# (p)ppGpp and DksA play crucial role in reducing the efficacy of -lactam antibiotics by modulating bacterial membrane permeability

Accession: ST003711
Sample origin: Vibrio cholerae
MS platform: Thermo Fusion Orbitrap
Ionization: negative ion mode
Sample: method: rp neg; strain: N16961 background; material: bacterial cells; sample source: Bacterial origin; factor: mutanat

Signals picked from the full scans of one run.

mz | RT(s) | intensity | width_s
173.118 | 313 | 4.0e3 | 34
224.909 | 313 | 3.6e3 | 28
430.012 | 315 | 2.8e4 | 18
121.029 | 315 | 2.3e4 | 290
404.058 | 315 | 2.2e4 | 18
488.475 | 315 | 8.0e3 | 16
158.046 | 315 | 3.2e3 | 23
772.193 | 316 | 1.8e4 | 5
185.043 | 316 | 1.4e4 | 5
300.193 | 316 | 1.0e4 | 12
197.852 | 316 | 7.9e3 | 248
861.030 | 316 | 7.1e3 | 12
430.513 | 316 | 6.8e3 | 21
256.822 | 316 | 4.7e3 | 16
227.967 | 316 | 3.9e3 | 34
181.947 | 316 | 3.7e3 | 14
213.113 | 316 | 2.8e3 | 18
182.955 | 318 | 3.4e3 | 25
488.829 | 318 | 3.0e3 | 12
158.847 | 318 | 3.0e3 | 21
156.030 | 318 | 2.8e3 | 9
136.863 | 320 | 7.2e3 | 16
195.855 | 320 | 6.5e3 | 74
257.919 | 320 | 5.3e3 | 51
90.774 | 320 | 5.0e3 | 14
184.950 | 320 | 3.9e3 | 30
220.147 | 320 | 3.0e3 | 25
170.833 | 322 | 2.4e4 | 266
172.830 | 322 | 1.4e4 | 275
196.011 | 322 | 8.0e3 | 12
172.832 | 322 | 5.4e3 | 76
169.834 | 322 | 4.9e3 | 23
199.098 | 322 | 4.1e3 | 34
217.953 | 322 | 4.0e3 | 12
181.977 | 322 | 3.7e3 | 18
349.912 | 322 | 3.6e3 | 12
213.915 | 322 | 3.3e3 | 14
133.014 | 322 | 3.3e3 | 32
511.792 | 322 | 3.2e3 | 14
425.569 | 323 | 8.5e3 | 9
